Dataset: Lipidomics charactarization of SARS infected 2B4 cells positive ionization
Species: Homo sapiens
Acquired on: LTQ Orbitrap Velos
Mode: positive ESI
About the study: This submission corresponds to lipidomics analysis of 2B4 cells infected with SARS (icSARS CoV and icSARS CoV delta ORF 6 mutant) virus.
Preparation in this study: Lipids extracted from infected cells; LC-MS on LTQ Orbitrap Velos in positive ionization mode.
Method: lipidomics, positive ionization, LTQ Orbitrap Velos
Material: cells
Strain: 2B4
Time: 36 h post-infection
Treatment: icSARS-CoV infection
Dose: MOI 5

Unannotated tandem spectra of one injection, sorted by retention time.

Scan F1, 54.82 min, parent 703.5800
184.018:100
339.259:10
340.267:11
364.247:40
365.254:35
392.270:1
393.356:1
685.586:27
686.564:1

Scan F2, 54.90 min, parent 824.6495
184.021:52
185.028:2
397.359:1
538.549:1
551.552:3
625.549:2
639.652:3
641.673:1
642.789:1
643.668:4
644.664:3
661.677:2
682.757:1
683.614:100
684.258:4
764.612:4
765.580:4

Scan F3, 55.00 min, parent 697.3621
305.301:14
311.263:2
323.294:88
340.016:16
473.363:1
529.456:2
551.606:1
567.547:1
573.626:4
599.533:4
623.563:3
640.708:2
641.603:17
678.677:2
680.136:100
680.939:3

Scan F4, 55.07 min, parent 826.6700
184.021:37
184.990:2
627.569:34
641.624:1
683.647:3
684.647:6
685.660:100
686.931:1
767.631:2
808.774:1

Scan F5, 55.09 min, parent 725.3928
237.281:1
333.316:26
339.986:21
350.162:1
351.321:100
362.244:1
364.260:5
365.221:4
666.564:2
669.570:1
707.082:2
708.284:58
708.967:2

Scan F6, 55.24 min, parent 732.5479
184.010:100
184.845:2
339.285:2
340.257:2
341.351:1
392.296:7
393.276:11
394.291:6
591.579:25
714.575:5

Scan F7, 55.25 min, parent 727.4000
333.410:25
334.363:13
335.400:9
339.993:6
341.049:10
342.064:15
351.344:100
352.427:33
353.331:52
363.295:10
364.258:43
365.353:23
366.370:6
391.458:7
668.544:28
709.676:39
710.394:71
711.016:6

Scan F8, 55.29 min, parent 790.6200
183.979:100
184.985:13
185.982:3
605.544:49
606.435:1
649.512:8
666.650:1
731.570:2
747.506:2
771.837:1
772.719:1

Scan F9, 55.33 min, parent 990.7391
499.284:35
605.524:30
648.856:47
666.762:70
671.254:32
689.689:30
691.623:31
781.378:34
810.944:73
854.597:70
868.741:44
908.589:72
927.737:35
934.784:59
956.100:57
972.299:76
972.980:67
973.854:100

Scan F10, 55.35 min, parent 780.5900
184.015:9
294.265:2
361.251:20
364.271:2
388.284:4
389.314:34
390.273:2
392.291:81
393.277:8
394.283:4
420.323:100
597.538:2
639.602:30
655.667:11
656.659:7
721.508:12
745.552:2
762.614:26

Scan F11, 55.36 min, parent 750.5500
184.016:65
185.008:20
186.009:9
266.252:3
359.227:11
361.266:16
364.236:100
365.243:8
366.248:3
371.010:9
372.118:3
387.285:49
390.255:68
392.294:35
609.559:22
626.690:6
707.585:4
732.556:31

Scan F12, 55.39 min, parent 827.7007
184.018:100
184.979:15
185.979:1
627.682:1
628.644:2
629.598:17
643.587:4
645.604:1
648.733:1
666.684:46
685.633:2
686.733:3
687.634:17
769.589:4
785.603:5
809.736:5
810.733:23
827.692:5

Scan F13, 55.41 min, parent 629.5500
262.210:6
264.239:19
265.244:5
267.226:6
271.205:14
289.204:14
327.310:4
341.289:100
342.280:42
343.288:20
345.257:41
361.227:6
537.499:6
555.540:9
573.534:9
610.622:13
611.611:34
612.585:9

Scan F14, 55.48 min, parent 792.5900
184.035:94
185.002:10
186.020:5
262.224:7
406.358:4
521.555:2
605.596:7
606.591:9
607.591:54
608.316:2
612.629:26
614.649:5
630.624:11
651.590:100
667.634:2
733.556:9
749.562:4
774.636:4

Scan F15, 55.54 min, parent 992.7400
341.095:19
607.789:18
623.689:22
691.688:21
722.958:19
763.839:17
776.788:18
786.751:18
812.391:27
856.731:67
857.693:24
887.637:19
907.720:24
957.957:22
966.750:19
974.892:91
975.760:100
984.382:17

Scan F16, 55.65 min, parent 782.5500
184.019:39
363.283:12
390.300:4
391.332:18
392.292:47
393.290:5
394.265:2
420.316:55
421.357:5
422.328:3
599.522:18
602.628:10
620.659:4
627.586:4
641.606:26
723.527:100
724.514:3
764.644:16

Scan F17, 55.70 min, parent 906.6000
183.919:27
288.209:13
597.427:14
605.521:38
606.629:14
646.488:23
758.699:17
770.648:100
775.850:37
782.724:15
819.873:22
821.599:14
824.676:17
838.604:16
847.191:17
847.894:14
888.726:42
889.711:17

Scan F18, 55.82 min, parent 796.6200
184.032:40
184.911:2
264.260:4
370.357:2
460.370:1
523.507:2
604.667:6
616.648:100
617.406:4
618.658:11
634.647:43
655.635:30
736.610:3
737.597:22
753.599:2
778.754:2
796.632:1

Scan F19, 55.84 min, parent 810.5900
184.013:67
390.283:4
420.312:9
421.318:13
422.314:7
537.510:4
618.628:7
625.563:20
627.573:14
629.696:5
630.666:100
632.657:10
648.674:50
669.654:40
750.599:19
751.578:83
752.608:5
792.717:12

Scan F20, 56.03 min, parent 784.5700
184.018:96
339.271:20
367.290:6
390.260:78
392.297:5
393.286:5
395.341:24
418.296:30
420.358:4
421.372:5
446.343:100
474.425:5
599.566:5
601.548:6
643.634:51
724.544:25
725.525:50
766.672:29

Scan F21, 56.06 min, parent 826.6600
183.990:98
184.916:4
221.987:1
341.269:2
504.441:2
627.561:100
641.592:5
683.688:2
684.701:4
685.633:78
725.604:3
766.722:4
767.567:6
768.656:4
770.504:3
783.482:2
808.666:3
809.641:1

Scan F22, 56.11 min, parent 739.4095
210.969:2
265.223:7
303.305:7
339.957:20
347.353:25
365.346:100
378.264:6
379.293:5
401.338:3
419.266:3
457.283:3
475.272:4
598.583:3
603.565:12
614.659:3
683.616:4
720.913:3
722.278:48

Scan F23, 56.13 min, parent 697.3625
153.143:1
305.242:16
311.299:6
312.342:2
322.317:2
323.291:95
323.923:4
340.008:23
473.395:2
551.694:2
573.622:6
599.593:7
640.615:1
641.481:22
661.670:2
678.717:13
680.152:100
680.875:2

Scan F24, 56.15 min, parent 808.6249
184.003:15
322.326:2
389.295:31
392.269:9
417.320:5
420.307:100
421.352:2
446.400:2
512.365:1
537.486:1
625.559:3
628.635:6
646.624:3
667.612:10
749.534:15
750.552:1
790.654:14

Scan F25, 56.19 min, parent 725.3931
333.322:26
339.975:20
350.707:3
351.335:100
361.222:12
362.258:14
364.241:42
365.252:32
600.615:2
601.679:2
627.582:5
666.530:17
669.480:13
681.603:4
682.601:4
706.508:3
707.745:25
708.416:52

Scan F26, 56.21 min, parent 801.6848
184.012:100
185.012:11
186.017:1
418.378:1
603.613:2
617.544:2
640.671:7
661.101:2
661.734:8
759.576:5
760.667:2
783.938:1
784.734:18

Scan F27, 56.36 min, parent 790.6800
184.042:100
185.020:15
185.986:2
605.591:95
606.504:1
649.556:7
731.597:1
747.610:1
771.786:1
772.736:9

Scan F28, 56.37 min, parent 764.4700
184.027:55
185.022:16
186.004:9
322.011:20
323.031:7
378.315:7
387.358:3
389.422:14
390.414:43
407.419:34
408.410:100
579.558:9
623.556:29
640.647:24
705.497:3
746.054:3
746.859:8
747.465:34

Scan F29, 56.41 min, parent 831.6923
184.008:100
184.963:5
185.989:1
447.395:1
646.628:2
648.614:1
668.698:4
669.674:22
690.669:1
705.531:2
771.525:1
772.517:3
773.560:2
787.587:2
788.609:3
813.694:33

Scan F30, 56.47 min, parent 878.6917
184.017:100
185.017:4
186.056:1
577.556:7
578.524:2
579.568:8
592.521:4
605.604:8
693.712:1
695.728:2
737.663:9
742.689:2
747.735:2
761.668:4
791.624:1
819.639:3
860.728:2
861.657:3

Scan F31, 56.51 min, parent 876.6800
184.013:100
184.889:3
526.354:3
566.447:2
575.527:3
577.557:37
578.543:2
579.637:2
603.573:19
605.639:3
691.668:9
693.725:2
735.660:20
736.581:1
740.659:3
817.725:5
858.570:3
859.877:11

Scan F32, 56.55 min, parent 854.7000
183.999:54
185.026:10
655.562:30
669.436:6
671.682:6
674.735:15
692.775:10
713.717:17
731.673:4
767.579:5
794.611:52
795.617:91
796.616:32
811.600:28
812.710:10
819.544:5
836.745:100
837.620:12

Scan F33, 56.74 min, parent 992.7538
311.328:1
608.559:1
635.737:3
650.808:6
663.727:2
668.696:100
669.753:1
768.718:1
830.758:33
851.820:1
856.650:4
875.688:1
892.466:2
932.666:1
933.320:1
974.852:13
975.751:13
976.716:2

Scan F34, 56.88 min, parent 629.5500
262.221:26
263.220:8
264.235:72
267.270:6
271.217:12
289.211:7
327.241:4
341.286:100
342.280:39
343.298:22
345.269:24
361.269:4
408.404:6
519.476:4
537.610:13
555.642:5
611.565:10
612.586:8

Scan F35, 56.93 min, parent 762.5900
184.047:100
185.019:21
186.012:8
378.278:2
577.536:21
620.859:1
621.648:7
744.608:1
762.598:3

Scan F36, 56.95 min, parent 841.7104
184.028:100
184.801:3
339.976:2
655.713:1
656.641:13
700.771:3
717.674:6
718.683:1
781.661:2
782.624:2
783.576:1
823.758:31

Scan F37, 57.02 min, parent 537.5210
113.061:8
127.042:13
141.055:21
155.088:23
169.108:18
183.106:12
225.188:39
239.152:17
257.245:6
263.226:26
281.203:100
282.084:8
297.233:29
504.084:17
518.490:6
519.973:65
520.880:10
537.514:26

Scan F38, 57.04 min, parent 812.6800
184.035:4
264.246:3
265.265:3
385.425:2
619.697:5
620.678:5
627.593:10
630.707:21
631.705:82
632.682:100
633.656:10
634.682:10
648.703:8
649.698:37
650.662:45
752.658:2
753.635:3
794.708:2

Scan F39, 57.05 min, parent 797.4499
183.996:56
184.958:5
423.410:70
424.048:3
459.251:13
523.597:2
616.622:6
617.635:3
634.614:3
635.642:2
655.611:3
656.598:13
663.431:1
737.575:24
738.588:14
778.941:3
780.371:100
781.023:3

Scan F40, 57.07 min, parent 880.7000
183.993:100
185.004:25
186.007:7
283.010:2
286.896:2
579.611:6
593.508:2
607.585:6
621.487:9
697.614:3
739.653:6
749.745:2
793.491:4
794.825:2
821.622:8
837.638:2
862.591:4
863.616:11

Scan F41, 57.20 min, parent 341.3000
81.084:19
83.103:13
95.095:28
97.091:28
109.086:23
111.086:15
123.051:20
125.142:8
137.054:13
151.136:8
165.126:5
248.181:7
249.243:14
265.262:8
266.237:14
267.234:70
285.254:100
323.240:9

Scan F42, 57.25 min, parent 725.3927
333.324:25
340.007:19
351.322:100
352.026:3
361.245:14
362.253:19
364.259:55
365.264:47
601.525:4
627.542:6
651.572:3
666.546:32
669.552:15
681.568:4
682.540:7
706.671:4
707.699:37
708.422:48

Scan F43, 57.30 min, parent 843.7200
183.986:100
184.988:22
185.994:8
459.220:4
505.193:6
506.289:1
658.623:3
681.649:2
718.504:1
719.645:1
783.649:1
784.664:3
785.690:2
801.530:1
824.742:12
825.739:34
826.652:3

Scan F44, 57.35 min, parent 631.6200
93.070:1
95.085:3
97.101:1
109.101:2
121.101:2
135.116:1
252.267:9
253.271:4
264.267:100
265.271:43
282.278:13
283.281:6
292.299:3
612.605:1
613.608:1
631.620:2

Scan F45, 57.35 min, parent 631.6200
252.266:2
264.261:100
265.251:36
266.250:2
282.254:7
283.255:2
292.297:2
341.314:1
366.383:3
367.378:2
384.384:2
408.405:4
409.415:2
600.667:10
601.682:13
612.679:64
613.657:83
614.713:1

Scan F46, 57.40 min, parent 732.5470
184.029:100
184.801:3
313.259:4
340.309:1
341.310:8
364.252:14
369.339:5
392.286:29
393.301:6
394.273:3
420.318:23
496.453:1
591.578:11
714.572:13

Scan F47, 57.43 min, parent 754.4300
339.978:19
340.986:5
361.353:15
362.358:36
363.250:7
364.308:3
379.361:41
380.361:100
392.261:31
393.279:10
394.278:5
613.574:12
695.492:12
710.584:3
711.626:5
735.766:5
736.761:17
737.432:46

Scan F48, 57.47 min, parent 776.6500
183.996:100
185.006:6
186.085:1
385.267:13
387.323:3
390.253:8
391.344:1
392.258:38
538.499:1
577.567:5
591.568:19
635.702:6
652.674:3
733.613:2
758.664:7

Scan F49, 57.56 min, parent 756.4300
184.027:13
342.003:16
361.357:9
362.396:37
363.379:10
364.382:15
379.415:36
380.406:100
381.425:24
382.395:33
390.284:13
392.293:12
393.388:6
418.403:9
420.323:8
615.543:11
697.549:34
739.242:91

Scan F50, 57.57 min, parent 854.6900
184.001:100
184.987:7
592.550:2
655.559:3
713.679:19
794.608:6
795.622:5
836.596:1
837.664:1
854.678:4

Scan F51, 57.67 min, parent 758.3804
184.050:100
339.282:16
364.246:30
367.319:22
381.385:1
382.399:1
390.280:4
392.299:77
393.353:2
395.353:12
420.322:85
446.337:3
448.446:2
617.622:5
698.544:4
699.546:2
740.603:28
741.493:2

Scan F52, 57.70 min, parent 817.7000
184.019:100
185.009:20
186.023:5
632.643:1
693.650:1
757.608:2
758.633:2
798.748:15
799.742:18

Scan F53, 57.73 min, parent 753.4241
249.281:1
277.330:1
305.304:1
339.971:18
361.352:34
379.359:100
380.195:2
736.363:45

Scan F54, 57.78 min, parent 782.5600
184.026:31
390.300:2
391.273:3
392.294:7
393.319:2
420.310:6
421.320:2
509.571:2
537.566:2
599.531:19
602.613:5
620.715:3
627.574:2
641.627:11
723.540:100
724.558:3
739.607:4
764.614:3

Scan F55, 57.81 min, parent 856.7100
184.000:30
184.967:6
282.999:1
676.752:1
694.697:100
695.453:4
715.688:6
769.515:6
770.561:3
791.648:2
796.638:4
797.640:12
798.684:3
813.685:4
814.650:2
821.568:1
838.803:2
839.748:1

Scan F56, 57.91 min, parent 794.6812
107.988:2
137.124:2
140.825:2
147.082:2
184.073:49
252.267:12
256.743:2
264.267:100
282.277:11
395.020:2
505.854:2
507.334:2
614.630:2

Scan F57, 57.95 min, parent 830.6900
184.009:20
184.988:3
650.770:1
668.662:100
669.295:4
688.695:2
689.659:20
771.484:2
787.568:1
812.670:3

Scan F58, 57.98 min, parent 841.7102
184.016:100
184.794:2
655.602:1
656.598:11
679.734:1
700.714:1
717.728:2
759.493:1
780.699:2
781.613:9
782.618:7
783.590:2
823.732:32
841.713:1

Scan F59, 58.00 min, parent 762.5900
184.014:100
185.015:21
186.007:8
378.329:1
506.404:2
577.559:13
621.613:4
744.608:1

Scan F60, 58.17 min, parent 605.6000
236.186:4
237.194:2
247.190:4
252.234:2
264.244:59
265.236:53
266.259:2
267.219:6
282.234:6
283.238:3
321.246:3
340.351:4
341.316:5
531.532:3
574.649:4
575.622:16
586.668:24
587.629:100
